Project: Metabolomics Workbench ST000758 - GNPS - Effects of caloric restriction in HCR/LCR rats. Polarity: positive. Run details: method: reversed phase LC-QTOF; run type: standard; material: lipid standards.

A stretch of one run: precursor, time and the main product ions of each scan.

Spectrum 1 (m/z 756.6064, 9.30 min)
above 25% of base peak:
756.604; 696.584
5-25%:
337.242; 355.251
below 5%:
714.596; 416.310; 397.287; 415.310; 636.529; 373.257; 635.529; 398.298; 360.352

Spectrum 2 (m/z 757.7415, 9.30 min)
above 25% of base peak:
757.739; 697.589; 338.243; 337.241
5-25%:
100.112; 696.587; 355.250; 356.256; 715.606
below 5%:
398.304; 715.581; 397.305; 636.534; 398.292; 417.315; 397.283

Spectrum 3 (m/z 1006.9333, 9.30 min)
above 25% of base peak:
1006.930; 678.115; 677.611
5-25%:
678.598
below 5%:
641.628; 349.196; 680.612; 313.237; 360.345; 677.096; 350.340; 349.323; 332.261; 331.282; 331.251; 680.643; 677.651; 348.326

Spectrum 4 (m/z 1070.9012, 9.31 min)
above 25% of base peak:
413.267; 680.618; 1070.895
5-25%:
663.455
below 5%:
607.395; 414.268; 643.638; 680.470

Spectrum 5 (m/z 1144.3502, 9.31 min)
above 25% of base peak:
1144.344
5-25%:
371.102; 445.115; 429.086; 355.072
below 5%:
519.144; 281.052; 503.107; 341.018; 1140.688; 267.001; 1114.409; 297.079; 413.251; 593.167; 359.031; 415.031; 640.616

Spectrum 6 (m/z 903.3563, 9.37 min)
above 25% of base peak:
680.622
5-25%:
681.629

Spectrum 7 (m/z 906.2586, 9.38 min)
above 25% of base peak:
906.254; 429.088; 355.070
5-25%:
341.018; 281.051; 221.084
below 5%:
503.106; 889.232; 295.103; 415.036; 359.027; 299.062; 651.144; 400.982; 903.347; 266.998; 577.127; 489.053

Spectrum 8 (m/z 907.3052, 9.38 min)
above 25% of base peak:
429.089; 430.090; 355.070; 356.071; 341.018; 281.052; 221.084
5-25%:
342.018; 890.231; 504.107; 282.052; 222.085; 503.106; 295.103; 415.036; 299.061; 359.027; 904.340

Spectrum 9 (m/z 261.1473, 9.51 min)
above 25% of base peak:
98.976; 140.002; 160.004; 159.034; 160.035
5-25%:
158.993; 99.979; 141.038; 201.063; 159.992; 178.015; 177.009; 141.003; 140.016; 226.178
below 5%:
71.954; 56.966; 105.067

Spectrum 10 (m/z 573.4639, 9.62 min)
above 25% of base peak:
573.461; 59.063
5-25%:
182.188; 529.232; 300.270; 183.189; 59.074; 304.924
below 5%:
261.112; 513.192; 425.191; 182.196; 384.323; 453.199; 102.130

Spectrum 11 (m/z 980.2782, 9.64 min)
above 25% of base peak:
980.273
5-25%:
429.088; 503.106; 355.070; 281.051; 341.017; 221.084
below 5%:
415.036; 963.247; 963.724; 299.061; 295.102; 369.122; 359.027; 977.123; 207.032; 225.042; 147.065

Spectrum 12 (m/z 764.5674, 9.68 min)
above 25% of base peak:
764.564; 579.532
5-25%:
102.128
below 5%:
184.074; 253.253; 340.282; 521.453; 691.407; 493.421; 512.296; 691.447; 327.286; 519.443; 505.422; 407.243; 88.112; 579.915; 465.384

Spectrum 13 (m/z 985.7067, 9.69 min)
above 25% of base peak:
985.709
5-25%:
431.086
below 5%:
506.104; 432.085; 357.069; 505.102; 283.049; 430.091; 356.069; 968.253; 507.102; 358.069; 282.051; 355.071; 281.052; 433.083; 429.088; 677.473

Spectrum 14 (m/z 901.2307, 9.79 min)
above 25% of base peak:
901.232
5-25%:
596.772; 612.884; 597.779
below 5%:
595.764; 613.891; 611.881; 598.781; 254.317

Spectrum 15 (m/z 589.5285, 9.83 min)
above 25% of base peak:
589.533; 414.288; 59.064; 529.220; 529.259; 467.848
5-25%:
456.342; 442.329; 102.134; 547.078

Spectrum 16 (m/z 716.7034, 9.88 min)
above 25% of base peak:
716.694; 609.256
5-25%:
59.065; 446.193; 627.245
below 5%:
627.278

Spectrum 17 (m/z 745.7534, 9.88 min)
above 25% of base peak:
745.744; 88.113
below 5%:
88.074

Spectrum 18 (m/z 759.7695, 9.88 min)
above 25% of base peak:
759.766; 102.128
5-25%:
509.468; 481.423; 184.083; 531.440; 355.063
below 5%:
699.486

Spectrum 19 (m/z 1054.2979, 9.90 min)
above 25% of base peak:
1054.291; 355.070
5-25%:
429.088; 503.107; 281.051; 1037.268; 221.084; 577.125; 341.018; 415.036
below 5%:
295.103; 299.062; 369.121; 1050.895; 207.032; 359.028; 799.175; 489.055

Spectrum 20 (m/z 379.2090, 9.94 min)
above 25% of base peak:
214.953; 258.967; 149.020
5-25%:
232.966; 256.962; 276.978; 172.943; 196.946; 318.996; 156.931; 154.930; 273.008; 260.973
below 5%:
361.350; 89.125; 342.926; 319.083; 232.955

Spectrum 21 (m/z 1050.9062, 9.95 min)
above 25% of base peak:
999.799; 983.761; 1050.913; 999.768; 965.786; 1015.824; 937.530; 1015.809
5-25%:
997.638; 1033.849; 983.792; 955.581; 1015.905; 997.616; 477.221; 1015.840; 999.833; 745.505

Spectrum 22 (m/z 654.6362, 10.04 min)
above 25% of base peak:
654.635; 381.371; 535.541
5-25%:
367.354; 487.356; 325.218; 395.382; 487.328; 549.557
below 5%:
395.398; 409.391; 409.412; 637.609; 619.645; 353.345; 637.310; 262.982; 375.191

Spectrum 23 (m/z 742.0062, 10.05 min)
above 25% of base peak:
742.005; 577.850
5-25%:
659.929
below 5%:
576.843

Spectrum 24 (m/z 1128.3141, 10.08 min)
above 25% of base peak:
1128.311
5-25%:
429.088; 355.070; 503.107
below 5%:
1111.286; 281.051; 221.084; 341.018; 295.103; 577.122; 415.036; 369.121; 299.062; 651.144; 1124.684; 1095.255; 207.032; 359.028

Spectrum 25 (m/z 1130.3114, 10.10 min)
above 25% of base peak:
1130.310
5-25%:
355.070; 429.089; 1113.286; 431.087; 430.090; 356.071; 357.068
below 5%:
281.051; 221.084; 503.106; 505.105; 504.107; 341.018; 295.103; 282.051; 1126.678; 369.122

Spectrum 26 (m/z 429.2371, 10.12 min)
above 25% of base peak:
383.330; 369.198
5-25%:
88.115; 411.375; 102.131; 165.092; 412.340; 369.040; 89.115; 385.061; 368.979; 350.865; 309.158; 308.952
below 5%:
221.005; 359.019; 314.848; 307.187

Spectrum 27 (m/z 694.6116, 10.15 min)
above 25% of base peak:
579.533; 694.612
5-25%:
677.584
below 5%:
457.368; 407.252; 265.251; 471.386; 485.398; 153.092; 205.123; 219.136; 187.111; 191.177; 417.338; 135.081; 191.106; 577.672; 205.194

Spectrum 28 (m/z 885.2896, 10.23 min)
above 25% of base peak:
885.287; 580.828
5-25%:
581.834; 612.884; 613.890
below 5%:
579.821; 582.836; 611.879; 614.893; 882.442

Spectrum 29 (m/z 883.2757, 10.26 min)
above 25% of base peak:
883.276
5-25%:
579.821; 578.816; 580.828; 611.876; 610.875; 612.887; 581.835
below 5%:
613.891; 577.814; 582.837; 609.860

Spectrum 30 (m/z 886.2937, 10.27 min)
above 25% of base peak:
886.294; 581.833; 613.889
below 5%:
580.828; 582.836; 614.895; 612.879; 883.427

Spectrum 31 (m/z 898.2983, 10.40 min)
above 25% of base peak:
898.296
5-25%:
594.842; 593.837; 595.851; 609.865; 596.853; 610.870; 611.879
below 5%:
597.862; 612.884; 592.832; 613.888; 608.852

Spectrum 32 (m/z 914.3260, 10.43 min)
above 25% of base peak:
914.323; 610.871; 609.864; 611.877
5-25%:
612.883; 613.888
below 5%:
608.857; 614.891; 911.391

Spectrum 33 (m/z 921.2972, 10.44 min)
above 25% of base peak:
921.310
5-25%:
615.897; 616.900; 614.894
below 5%:
613.890; 918.359; 617.903; 612.884; 632.855

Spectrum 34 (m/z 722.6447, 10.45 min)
above 25% of base peak:
722.640; 705.614
5-25%:
607.564; 485.416; 445.361; 153.089; 191.178; 293.276; 705.721; 499.424; 205.198
below 5%:
247.241; 585.195; 527.454; 219.134; 163.147; 149.130; 293.293

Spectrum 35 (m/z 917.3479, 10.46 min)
above 25% of base peak:
612.882; 917.340; 613.889; 611.878
5-25%:
614.896; 914.394
below 5%:
610.908; 615.892

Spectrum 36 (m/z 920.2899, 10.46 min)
above 25% of base peak:
615.896; 614.893; 613.890
5-25%:
616.900
below 5%:
612.883; 917.396

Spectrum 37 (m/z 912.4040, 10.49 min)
above 25% of base peak:
608.860; 609.865; 607.853; 610.872; 611.878; 612.884
5-25%:
613.886; 606.845
below 5%:
614.892

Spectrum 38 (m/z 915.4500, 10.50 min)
above 25% of base peak:
611.878; 610.872; 612.884; 613.891
5-25%:
609.865
below 5%:
614.892; 912.389; 608.866

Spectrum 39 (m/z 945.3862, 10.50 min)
above 25% of base peak:
610.875; 611.881; 612.886; 613.889
5-25%:
614.905; 915.258; 609.904; 609.849; 942.376; 609.867; 927.300
below 5%:
915.332; 915.223; 613.926

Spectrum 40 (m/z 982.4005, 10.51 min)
above 25% of base peak:
982.391
5-25%:
88.114; 923.311
below 5%:
924.314; 923.274; 965.748; 922.313; 964.709; 924.344; 431.090; 429.093; 281.045; 430.080; 283.052; 965.712; 371.114; 979.246; 965.689

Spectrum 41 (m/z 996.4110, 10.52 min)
above 25% of base peak:
996.405
5-25%:
102.128; 610.866; 979.735
below 5%:
612.890; 979.691; 100.114; 914.216; 914.256; 612.865; 961.688; 611.862; 612.935; 611.885

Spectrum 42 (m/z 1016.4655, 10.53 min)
above 25% of base peak:
116.142; 956.249; 612.869; 922.290; 613.903; 118.090
5-25%:
116.150; 974.291; 117.109; 116.083

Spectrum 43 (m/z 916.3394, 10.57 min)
above 25% of base peak:
916.337; 611.878; 612.885
5-25%:
613.890
below 5%:
610.872; 614.894; 913.391

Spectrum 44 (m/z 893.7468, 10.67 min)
above 25% of base peak:
893.746; 858.706; 828.659; 846.672
5-25%:
876.728; 576.378; 816.642; 594.386; 324.100; 323.096; 876.696; 816.614
below 5%:
575.373; 818.646; 592.388; 604.430; 828.712; 786.602

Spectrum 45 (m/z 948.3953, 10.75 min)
above 25% of base peak:
948.393
5-25%:
643.933; 644.941; 612.885; 611.880; 645.950
below 5%:
613.888; 642.928; 610.867

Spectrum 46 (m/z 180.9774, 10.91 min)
above 25% of base peak:
98.976; 61.068; 139.966; 105.033; 103.955; 140.003; 102.968; 91.050; 121.120; 121.966; 163.970; 123.047; 163.056; 103.116
5-25%:
150.988; 138.969; 79.960; 121.128

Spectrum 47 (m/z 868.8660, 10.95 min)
above 25% of base peak:
581.539; 580.537; 579.534
below 5%:
866.028; 253.252; 254.256; 578.677

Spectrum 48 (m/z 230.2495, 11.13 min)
above 25% of base peak:
230.247
5-25%:
58.068
below 5%:
195.136; 169.973; 213.147; 91.051; 213.185; 128.961; 85.946; 57.074

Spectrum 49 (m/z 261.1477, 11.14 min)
above 25% of base peak:
98.978; 159.999; 178.008; 158.998; 141.006; 140.007
5-25%:
177.009; 99.984; 159.046; 220.093; 219.039; 208.171; 201.027; 159.976; 160.039
below 5%:
116.989

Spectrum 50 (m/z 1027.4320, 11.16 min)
above 25% of base peak:
1027.428; 634.932
5-25%:
760.010; 635.945
below 5%:
633.922; 902.300; 633.946; 535.820

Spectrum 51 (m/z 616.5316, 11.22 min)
above 25% of base peak:
616.530; 102.128
5-25%:
581.367; 455.338; 497.382; 269.978; 491.044; 469.368
below 5%:
599.419; 88.116; 299.005

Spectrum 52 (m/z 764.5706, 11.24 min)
above 25% of base peak:
764.571; 579.532
5-25%:
102.129
below 5%:
184.076; 327.290; 340.288; 747.763; 88.112; 185.075; 729.369

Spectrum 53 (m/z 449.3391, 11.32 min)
above 25% of base peak:
449.338; 59.062
5-25%:
328.994
below 5%:
256.978; 368.327; 102.130; 328.954; 414.296; 386.352

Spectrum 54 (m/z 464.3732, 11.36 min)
above 25% of base peak:
464.378; 74.098; 447.116
5-25%:
447.357; 429.083; 343.013; 341.020; 88.113; 149.023; 181.020; 149.043; 223.066; 361.028; 431.071; 342.019; 447.131
below 5%:
429.259; 361.001

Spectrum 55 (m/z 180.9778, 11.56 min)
above 25% of base peak:
121.122; 98.978; 61.069; 122.977; 102.967; 150.985; 105.032; 180.974
5-25%:
140.991; 62.932; 152.062; 103.955; 97.962; 139.969; 77.037; 163.088; 64.928; 120.974

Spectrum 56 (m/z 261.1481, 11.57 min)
above 25% of base peak:
98.976
5-25%:
160.000; 220.061; 158.998; 141.040; 140.005; 99.979; 159.029; 141.005; 160.035; 159.972; 201.059; 159.053
below 5%:
244.148; 243.157; 127.052; 116.986; 71.952

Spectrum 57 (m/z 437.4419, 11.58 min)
above 25% of base peak:
256.965; 88.113; 420.320; 274.975; 437.444
5-25%:
316.990; 377.100; 377.064; 377.137; 350.324; 317.010; 149.019
below 5%:
323.129; 313.300; 377.039; 350.335; 335.007; 102.124

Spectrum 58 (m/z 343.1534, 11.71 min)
above 25% of base peak:
240.232; 163.074
5-25%:
326.310; 282.961; 88.113; 238.975; 261.109; 105.034; 284.292; 326.340; 282.977; 283.014; 180.980
below 5%:
80.949; 199.026; 282.921; 102.128; 256.988

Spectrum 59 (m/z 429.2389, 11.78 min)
above 25% of base peak:
429.241; 383.329
5-25%:
369.200; 368.987; 102.130; 369.085
below 5%:
88.113; 384.999; 324.971; 368.956; 369.132; 368.923; 309.208; 411.328; 229.158; 387.133; 371.156; 371.180

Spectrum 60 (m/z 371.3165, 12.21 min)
above 25% of base peak:
268.976; 371.321; 268.265; 354.370; 129.054
5-25%:
166.951; 88.113; 59.063; 102.129; 311.053; 184.960; 241.180; 266.980; 354.343; 147.062; 311.127; 311.139; 259.190

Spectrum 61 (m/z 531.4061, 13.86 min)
above 25% of base peak:
531.403
5-25%:
410.974; 105.002; 345.208; 471.203; 429.152
below 5%:
471.229; 351.129; 297.028; 273.189; 496.448; 339.071; 291.201; 514.367; 400.989; 149.017; 323.038; 513.401

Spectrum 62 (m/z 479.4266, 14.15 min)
above 25% of base peak:
88.113
5-25%:
89.116

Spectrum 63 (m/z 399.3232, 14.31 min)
above 25% of base peak:
399.324; 338.966
5-25%:
381.316; 256.964; 356.977; 299.161; 274.975; 339.154
below 5%:
382.368; 173.095; 382.210; 88.112; 234.950; 234.900; 336.968; 199.072; 339.050; 296.294

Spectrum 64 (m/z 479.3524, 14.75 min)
above 25% of base peak:
88.113
5-25%:
89.116
below 5%:
377.013

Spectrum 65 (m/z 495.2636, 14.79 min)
above 25% of base peak:
413.266
5-25%:
495.269
below 5%:
301.139; 102.127; 374.935; 103.130

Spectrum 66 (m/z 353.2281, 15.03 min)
above 25% of base peak:
353.230
5-25%:
232.919
below 5%:
250.929; 292.972; 292.860; 102.129; 293.068; 149.025; 88.114; 128.959; 59.063; 256.971; 135.002; 221.045; 86.098

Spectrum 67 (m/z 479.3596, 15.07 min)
above 25% of base peak:
88.113
5-25%:
89.116
below 5%:
377.017

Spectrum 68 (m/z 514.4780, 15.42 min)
above 25% of base peak:
88.113; 514.482
5-25%:
454.250
below 5%:
102.128; 240.953; 230.949

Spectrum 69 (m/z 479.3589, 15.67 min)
above 25% of base peak:
88.113
5-25%:
89.116

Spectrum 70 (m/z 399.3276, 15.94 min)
above 25% of base peak:
399.323; 338.968
5-25%:
381.314; 256.962; 356.977; 382.366
below 5%:
173.095; 299.162; 274.976; 339.144; 279.051; 180.977; 199.074; 88.113; 296.299; 294.953; 255.193; 102.128

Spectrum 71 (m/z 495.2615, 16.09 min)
above 25% of base peak:
413.265
below 5%:
102.128; 301.140; 103.132; 434.940; 374.947; 390.964

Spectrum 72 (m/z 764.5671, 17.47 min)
above 25% of base peak:
764.566; 579.534
5-25%:
102.128
below 5%:
88.112; 184.072; 413.258

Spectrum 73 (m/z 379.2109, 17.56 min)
above 25% of base peak:
214.954; 258.963; 379.206; 149.023
5-25%:
256.964; 274.978; 276.960; 172.945; 232.965; 275.014; 257.004; 276.978; 258.934; 318.973; 154.932; 88.114
below 5%:
318.929; 319.012

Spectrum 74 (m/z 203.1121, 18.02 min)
above 25% of base peak:
101.009; 82.999; 143.055; 161.067
5-25%:
203.110; 119.019; 143.018; 186.051; 161.030; 84.000; 111.005; 186.122; 161.967
below 5%:
143.035; 186.151; 173.104; 168.112; 142.930
